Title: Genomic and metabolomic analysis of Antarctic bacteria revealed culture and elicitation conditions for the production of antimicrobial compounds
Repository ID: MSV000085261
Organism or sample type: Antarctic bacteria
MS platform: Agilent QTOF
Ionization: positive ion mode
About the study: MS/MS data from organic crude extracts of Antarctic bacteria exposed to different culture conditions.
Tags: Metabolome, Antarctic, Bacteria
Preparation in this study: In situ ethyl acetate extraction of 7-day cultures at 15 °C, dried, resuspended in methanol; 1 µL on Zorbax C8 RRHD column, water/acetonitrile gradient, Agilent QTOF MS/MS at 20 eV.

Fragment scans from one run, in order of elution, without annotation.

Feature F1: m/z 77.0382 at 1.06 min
50.003 [35]
50.111 [2]
51.011 [100]
52.019 [29]
53.024 [6]
63.009 [5]
73.999 [6]
75.011 [2]

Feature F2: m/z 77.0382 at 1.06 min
50.003 [100]
50.102 [3]
51.012 [31]
52.017 [4]
62.006 [7]
63.004 [2]
66.000 [5]
66.991 [3]
74.000 [10]

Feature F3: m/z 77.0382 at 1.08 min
50.004 [55]
51.010 [100]
52.018 [15]
63.011 [5]

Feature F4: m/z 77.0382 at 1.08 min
50.002 [100]
51.010 [45]
52.019 [10]
60.992 [9]
74.001 [5]

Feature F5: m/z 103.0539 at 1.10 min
50.003 [20]
51.011 [100]
52.014 [6]
74.000 [3]
75.008 [4]
77.025 [13]

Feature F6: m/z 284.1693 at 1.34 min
62.047 [6]
67.954 [11]
72.068 [6]
121.055 [29]
130.051 [100]
131.049 [13]
132.066 [25]
133.076 [17]
140.050 [10]
149.057 [17]
155.066 [29]
162.040 [9]
170.044 [39]
201.079 [5]
227.108 [10]
241.044 [5]
266.146 [31]
267.103 [10]
267.153 [14]
269.129 [11]

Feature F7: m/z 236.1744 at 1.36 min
71.034 [30]
93.052 [19]
109.047 [26]
113.043 [8]
115.019 [20]
117.058 [20]
122.067 [42]
123.061 [26]
128.011 [12]
128.059 [12]
148.052 [21]
151.987 [15]
170.045 [20]
177.120 [100]
178.109 [18]
178.132 [15]
191.085 [27]
194.149 [28]
195.956 [8]
218.104 [18]
219.944 [18]
221.139 [15]

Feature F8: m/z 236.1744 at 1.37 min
56.033 [4]
84.064 [13]
86.078 [6]
109.087 [5]
110.041 [6]
115.020 [5]
115.034 [6]
119.066 [7]
121.060 [9]
135.061 [8]
136.093 [5]
137.084 [6]
143.060 [7]
146.068 [6]
176.048 [6]
177.120 [100]
178.125 [14]
181.062 [7]
194.148 [9]
195.148 [7]
208.110 [8]
220.147 [5]

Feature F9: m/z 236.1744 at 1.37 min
53.027 [7]
55.041 [8]
70.013 [6]
80.033 [27]
105.052 [20]
106.055 [8]
110.048 [9]
121.060 [36]
122.067 [100]
123.068 [6]
124.073 [17]
135.075 [11]
136.075 [5]
147.074 [11]
157.055 [4]
167.039 [6]
171.071 [15]
184.093 [5]
206.065 [6]
210.083 [17]
212.054 [6]
222.088 [8]

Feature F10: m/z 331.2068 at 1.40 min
56.949 [29]
69.019 [62]
70.052 [35]
80.002 [37]
84.066 [34]
91.042 [45]
94.050 [46]
107.062 [51]
121.054 [72]
121.070 [100]
122.079 [26]
136.044 [42]
141.119 [30]
184.054 [52]
202.061 [38]
213.110 [31]
219.129 [43]
244.080 [27]
252.069 [39]
270.113 [46]
288.113 [35]
331.210 [54]

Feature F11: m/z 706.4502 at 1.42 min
706.448 [100]

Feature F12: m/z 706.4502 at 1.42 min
706.448 [100]

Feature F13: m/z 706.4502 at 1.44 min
560.367 [1]
706.448 [100]

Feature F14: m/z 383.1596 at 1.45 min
138.039 [13]
150.038 [28]
160.056 [24]
176.058 [26]
213.096 [32]
230.036 [13]
253.083 [100]
254.043 [16]
254.081 [29]
263.062 [17]
281.086 [34]
283.104 [15]
286.137 [22]
293.116 [13]
301.096 [65]
302.096 [39]
338.095 [17]
341.171 [18]
345.179 [40]
350.280 [22]
365.143 [29]
366.152 [18]

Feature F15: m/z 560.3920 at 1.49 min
123.010 [68]
235.127 [19]
341.137 [61]
435.088 [40]
461.130 [100]
557.768 [13]
558.226 [19]

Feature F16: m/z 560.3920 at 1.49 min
98.084 [1]
126.113 [1]
140.052 [3]
154.071 [1]
196.115 [1]
304.164 [2]
362.104 [1]
396.668 [2]
438.147 [1]
464.179 [1]
466.163 [2]
546.330 [2]
560.385 [100]

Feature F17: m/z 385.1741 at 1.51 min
58.053 [100]
117.074 [51]
150.073 [74]
176.126 [14]
179.107 [49]
202.066 [58]
213.058 [29]
214.065 [31]
255.090 [19]
261.112 [9]
276.180 [39]
281.074 [71]
302.086 [38]
331.132 [15]
340.198 [18]
355.149 [14]
369.195 [35]
369.266 [40]
370.245 [25]

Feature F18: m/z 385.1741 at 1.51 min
59.039 [66]
86.084 [55]
105.060 [52]
126.070 [43]
136.044 [58]
167.051 [44]
181.028 [33]
182.102 [51]
191.095 [35]
195.073 [100]
213.054 [64]
219.091 [46]
230.077 [27]
255.092 [32]
277.176 [27]
281.076 [90]
299.089 [59]
303.171 [42]
311.077 [73]
357.094 [26]
367.136 [54]
367.156 [25]

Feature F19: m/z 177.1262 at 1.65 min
57.027 [15]
70.019 [18]
82.999 [36]
93.021 [21]
95.035 [16]
119.035 [65]
120.035 [40]
121.014 [20]
121.050 [100]
123.029 [31]
123.069 [18]
131.032 [18]
133.054 [14]
136.022 [17]
137.005 [16]
137.043 [18]
146.047 [17]
150.039 [44]
151.998 [22]
159.066 [32]
162.043 [27]
163.065 [50]

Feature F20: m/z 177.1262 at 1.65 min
64.995 [66]
67.011 [70]
69.028 [64]
79.008 [61]
91.006 [40]
94.026 [65]
105.021 [94]
106.023 [61]
107.037 [66]
117.023 [55]
119.017 [52]
119.034 [100]
120.017 [57]
124.062 [48]
129.019 [59]
135.026 [76]
139.016 [83]
144.037 [53]
148.033 [83]
164.016 [60]
164.036 [38]
164.971 [49]

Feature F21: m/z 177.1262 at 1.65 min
64.995 [42]
67.009 [17]
76.994 [100]
78.001 [23]
78.991 [30]
79.007 [57]
81.011 [14]
91.005 [57]
96.964 [24]
105.023 [23]
106.021 [44]
108.027 [30]
110.045 [12]
125.985 [23]
129.020 [14]
133.011 [11]
147.027 [20]
148.036 [33]
152.012 [21]
163.962 [17]
164.971 [27]
165.014 [15]

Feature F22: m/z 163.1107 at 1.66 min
50.983 [100]
52.998 [61]
62.978 [36]
64.995 [63]
67.014 [42]
68.989 [36]
69.017 [71]
69.930 [30]
76.993 [95]
79.011 [56]
84.033 [28]
91.010 [78]
93.020 [40]
95.011 [49]
105.001 [25]
108.005 [27]
108.961 [32]
115.003 [30]
120.016 [28]
121.027 [38]
132.998 [34]
140.009 [24]

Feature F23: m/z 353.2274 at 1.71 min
119.006 [25]
122.057 [17]
137.052 [42]
146.055 [16]
179.046 [99]
181.027 [100]
182.998 [15]
193.062 [15]
195.083 [50]
217.107 [27]
226.122 [64]
235.076 [24]
237.133 [45]
240.096 [15]
292.103 [30]
293.107 [26]
295.141 [35]
317.143 [44]
335.127 [18]
335.154 [12]
336.010 [21]
338.175 [80]

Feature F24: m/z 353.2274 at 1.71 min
57.029 [27]
71.040 [37]
73.021 [24]
81.018 [39]
94.998 [25]
100.032 [28]
126.007 [28]
136.057 [44]
137.009 [34]
142.067 [46]
144.013 [100]
155.011 [34]
163.029 [36]
179.049 [57]
191.074 [40]
197.026 [41]
235.068 [47]
257.055 [26]
277.158 [25]
308.168 [25]
317.153 [27]
318.140 [33]

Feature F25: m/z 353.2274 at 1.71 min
55.013 [100]
70.025 [32]
72.042 [45]
76.995 [44]
80.986 [51]
96.000 [70]
105.025 [57]
110.990 [70]
114.079 [48]
118.020 [36]
127.006 [33]
137.005 [59]
144.010 [54]
144.035 [34]
147.049 [43]
161.060 [37]
168.009 [65]
176.013 [46]
177.961 [30]
243.063 [33]
310.095 [33]
340.035 [30]

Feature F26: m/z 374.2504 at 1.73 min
70.025 [3]
83.041 [3]
83.996 [5]
96.998 [4]
110.012 [3]
126.003 [25]
144.012 [100]
145.011 [5]
165.046 [3]
213.147 [6]
296.164 [6]
297.171 [4]
308.173 [13]
309.164 [6]
316.098 [4]
338.182 [9]
344.072 [4]
356.189 [32]
357.071 [5]
357.199 [17]
358.132 [5]
359.101 [5]

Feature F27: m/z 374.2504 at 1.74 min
69.025 [10]
71.008 [7]
71.039 [8]
83.998 [26]
93.903 [8]
95.997 [35]
111.031 [13]
122.990 [9]
126.003 [34]
144.014 [100]
193.023 [13]
195.129 [10]
224.047 [7]
235.049 [7]
278.163 [11]
291.169 [7]
308.171 [20]
319.123 [7]
319.147 [7]
338.177 [9]
356.191 [9]
357.196 [9]

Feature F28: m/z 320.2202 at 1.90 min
55.011 [15]
76.991 [14]
89.014 [21]
109.014 [100]
111.004 [24]
111.026 [17]
125.014 [16]
126.049 [35]
152.016 [85]
168.047 [75]
178.997 [12]
186.090 [24]
188.062 [17]
193.106 [24]
205.102 [25]
206.992 [18]
251.063 [20]
263.141 [17]
285.140 [13]
285.164 [12]
302.170 [13]
303.160 [36]

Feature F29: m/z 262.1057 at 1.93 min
56.992 [38]
58.955 [15]
83.038 [22]
95.036 [34]
121.050 [34]
122.008 [28]
122.049 [24]
123.032 [20]
131.028 [26]
149.075 [16]
150.003 [100]
151.059 [18]
154.032 [19]
165.070 [34]
175.980 [22]
188.030 [15]
192.008 [35]
193.012 [30]
201.104 [17]
217.072 [26]
219.073 [19]
223.074 [22]

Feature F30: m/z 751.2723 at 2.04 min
148.972 [39]
155.018 [25]
216.987 [71]
242.050 [22]
321.054 [55]
367.079 [27]
389.072 [51]
407.079 [86]
475.117 [100]
493.118 [61]
527.209 [22]
561.143 [20]
562.155 [35]
621.201 [19]
647.176 [34]
665.197 [18]
666.216 [31]

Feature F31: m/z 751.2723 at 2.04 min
216.989 [21]
234.996 [8]
277.006 [14]
303.027 [32]
304.021 [11]
321.037 [33]
323.092 [11]
389.067 [41]
390.074 [13]
407.080 [66]
408.092 [26]
453.130 [12]
475.111 [27]
493.119 [100]
494.111 [14]
562.159 [15]
562.183 [11]
579.159 [11]
647.186 [20]
665.209 [27]
666.211 [11]
734.351 [12]

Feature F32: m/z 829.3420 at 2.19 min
245.945 [1]
367.085 [1]
381.104 [1]
467.131 [1]
497.228 [1]
539.163 [1]
725.299 [2]
743.301 [1]
826.513 [1]
826.851 [1]
827.110 [1]
829.333 [100]

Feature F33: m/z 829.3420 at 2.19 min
140.016 [1]
213.023 [2]
281.044 [2]
301.232 [1]
368.074 [2]
467.161 [2]
469.189 [1]
471.137 [3]
484.213 [1]
485.173 [2]
485.249 [3]
539.167 [1]
547.182 [1]
589.818 [1]
639.249 [1]
664.281 [2]
695.469 [1]
709.304 [1]
725.274 [4]
811.441 [1]
824.191 [1]
829.337 [100]

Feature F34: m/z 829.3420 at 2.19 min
195.009 [14]
281.051 [17]
282.055 [7]
295.054 [14]
299.052 [10]
367.081 [14]
381.092 [21]
453.124 [24]
467.134 [16]
467.157 [11]
468.136 [11]
468.154 [9]
471.136 [8]
472.140 [10]
539.161 [7]
540.174 [8]
553.183 [12]
554.176 [10]
571.192 [6]
725.282 [9]
726.281 [11]
829.332 [100]

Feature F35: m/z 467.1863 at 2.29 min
64.936 [20]
106.997 [7]
135.053 [10]
151.015 [17]
161.064 [9]
163.052 [23]
181.034 [13]
182.027 [8]
195.008 [15]
207.082 [11]
214.022 [10]
217.113 [8]
247.032 [8]
281.041 [53]
295.058 [100]
297.076 [9]
319.174 [14]
327.248 [16]
328.245 [8]
367.080 [19]
368.094 [8]
381.094 [22]

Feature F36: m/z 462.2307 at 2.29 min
68.989 [100]
83.002 [26]
86.997 [55]
117.039 [20]
155.015 [53]
157.069 [22]
169.035 [68]
187.041 [18]
255.063 [31]
259.063 [25]
273.072 [35]
273.152 [23]
345.110 [15]
346.097 [33]
346.159 [20]
360.118 [20]
401.111 [16]
419.160 [28]
445.159 [88]
446.169 [31]
447.170 [18]
454.483 [22]

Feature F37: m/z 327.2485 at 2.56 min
73.082 [28]
93.084 [54]
140.087 [55]
179.198 [28]
203.128 [51]
216.155 [8]
225.181 [26]
240.286 [30]
247.146 [44]
273.126 [12]
311.201 [100]

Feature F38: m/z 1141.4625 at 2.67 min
97.078 [1]
155.068 [2]
241.103 [2]
259.110 [1]
625.234 [1]
625.265 [1]
761.344 [1]
811.477 [1]
1045.948 [1]
1102.370 [1]
1111.458 [1]
1134.046 [1]
1134.340 [1]
1138.677 [1]
1141.469 [100]

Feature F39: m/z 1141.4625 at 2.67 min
69.037 [1]
217.085 [1]
281.099 [3]
367.138 [3]
453.166 [2]
539.210 [1]
596.298 [1]
625.231 [2]
625.270 [2]
626.237 [2]
627.255 [1]
680.679 [2]
711.297 [2]
776.347 [2]
797.358 [1]
798.359 [1]
864.399 [2]
884.345 [1]
970.404 [1]
1018.244 [1]
1136.041 [1]
1141.466 [100]

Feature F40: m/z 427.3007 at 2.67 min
117.053 [8]
175.130 [4]
357.305 [1]
413.323 [2]
424.700 [1]
424.984 [2]
425.662 [4]
427.305 [100]

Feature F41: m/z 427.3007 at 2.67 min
57.037 [4]
83.052 [9]
85.103 [1]
115.084 [2]
129.055 [5]
149.011 [4]
158.964 [13]
164.066 [7]
165.096 [5]
170.070 [2]
239.144 [4]
270.219 [10]
271.169 [2]
271.229 [6]
309.285 [5]
317.160 [4]
347.095 [4]
369.273 [2]
383.184 [2]
412.273 [7]
427.302 [100]

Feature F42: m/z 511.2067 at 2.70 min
60.054 [48]
105.069 [32]
128.045 [40]
144.048 [60]
194.049 [49]
250.111 [88]
257.075 [14]
258.125 [100]
263.946 [39]
304.299 [41]
346.201 [48]
373.142 [23]
375.331 [40]
391.153 [34]
402.340 [21]
455.263 [67]
457.273 [16]
495.343 [17]

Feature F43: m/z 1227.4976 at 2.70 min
367.136 [1]
453.172 [1]
1227.507 [100]

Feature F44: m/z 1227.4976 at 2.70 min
195.070 [2]
281.097 [2]
282.100 [1]
327.133 [1]
367.137 [2]
410.153 [1]
453.172 [2]
523.026 [1]
539.210 [2]
540.196 [1]
625.244 [1]
625.273 [1]
644.974 [1]
711.268 [2]
712.285 [1]
767.425 [1]
797.317 [2]
883.354 [2]
1055.407 [1]
1141.474 [1]
1195.694 [1]
1227.507 [100]

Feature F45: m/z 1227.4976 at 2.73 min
195.060 [15]
481.990 [9]
593.328 [16]
870.308 [3]
1227.481 [81]
1227.516 [100]

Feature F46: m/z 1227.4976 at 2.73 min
517.307 [20]
740.415 [15]
1020.191 [9]
1095.604 [12]
1161.083 [23]
1227.489 [100]

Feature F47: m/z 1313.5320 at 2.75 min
177.117 [18]
241.104 [20]
454.158 [6]
883.367 [8]
1291.383 [13]
1307.047 [4]
1313.545 [100]

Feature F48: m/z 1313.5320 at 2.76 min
89.057 [18]
131.066 [26]
140.079 [5]
177.108 [23]
234.182 [6]
281.099 [27]
333.237 [25]
351.234 [25]
453.171 [9]
521.224 [3]
711.265 [6]
792.241 [15]
883.326 [5]
969.397 [3]
970.489 [10]
1205.473 [11]
1232.901 [2]
1238.042 [5]
1307.275 [7]
1313.532 [100]

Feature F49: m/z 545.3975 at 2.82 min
84.081 [5]
97.100 [9]
134.060 [4]
135.113 [4]
136.075 [6]
149.042 [5]
162.055 [4]
175.122 [5]
189.108 [5]
194.067 [5]
201.163 [4]
205.144 [4]
206.113 [4]
221.119 [4]
234.100 [4]
277.142 [6]
287.136 [4]
305.250 [5]
310.320 [4]
316.219 [3]
429.301 [3]
545.402 [100]

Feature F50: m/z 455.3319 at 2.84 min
455.333 [100]

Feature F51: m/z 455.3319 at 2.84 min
378.282 [49]
415.351 [34]
452.846 [40]
455.326 [100]

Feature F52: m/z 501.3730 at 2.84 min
201.139 [18]
260.082 [13]
280.111 [2]
501.370 [100]

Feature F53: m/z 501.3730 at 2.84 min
181.085 [4]
206.015 [4]
208.056 [3]
236.114 [2]
237.093 [4]
245.127 [6]
260.099 [8]
309.228 [5]
419.098 [4]
441.368 [3]
444.295 [7]
445.321 [3]
501.374 [100]

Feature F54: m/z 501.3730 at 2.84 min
69.067 [17]
84.077 [22]
87.044 [24]
125.071 [16]
133.164 [4]
137.078 [8]
147.085 [28]
156.135 [19]
163.080 [25]
174.072 [13]
177.095 [23]
216.061 [3]
221.103 [18]
233.090 [10]
281.089 [2]
306.187 [12]
444.329 [6]
445.326 [14]
457.265 [4]
484.362 [5]
501.378 [100]

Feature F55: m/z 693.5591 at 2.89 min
160.042 [1]
693.564 [100]

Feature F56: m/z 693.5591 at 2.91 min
131.067 [1]
297.168 [1]
322.230 [1]
399.219 [1]
416.318 [1]
453.423 [1]
467.430 [1]
651.368 [1]
689.911 [1]
693.566 [100]

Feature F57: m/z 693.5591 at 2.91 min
117.087 [1]
205.091 [1]
611.328 [1]
675.615 [1]
691.448 [1]
693.565 [100]

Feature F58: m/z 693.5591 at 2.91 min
137.133 [1]
151.114 [1]
158.023 [3]
183.061 [2]
190.121 [2]
251.157 [3]
254.102 [1]
297.164 [1]
299.197 [1]
392.354 [1]
412.236 [1]
437.338 [1]
489.330 [1]
496.832 [1]
599.468 [1]
601.408 [1]
637.428 [1]
689.669 [1]
691.170 [1]
693.564 [100]

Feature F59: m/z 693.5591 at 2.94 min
119.049 [1]
136.066 [1]
163.144 [1]
429.180 [1]
433.264 [1]
693.564 [100]

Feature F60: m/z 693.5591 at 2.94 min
58.073 [2]
85.025 [2]
87.047 [2]
91.874 [1]
105.067 [3]
171.057 [4]
179.065 [1]
200.051 [1]
328.253 [1]
363.185 [1]
389.304 [2]
521.305 [1]
522.315 [1]
561.550 [1]
633.418 [1]
649.294 [1]
658.454 [1]
668.438 [1]
689.759 [1]
693.564 [100]

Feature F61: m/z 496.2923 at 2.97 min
496.293 [100]
496.393 [3]
496.447 [3]
496.563 [5]

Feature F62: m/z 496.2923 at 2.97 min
95.027 [41]
121.068 [35]
465.713 [5]
496.286 [100]

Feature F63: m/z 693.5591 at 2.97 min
140.071 [1]
191.862 [3]
241.777 [1]
316.094 [1]
435.226 [1]
436.263 [1]
606.489 [1]
693.565 [100]
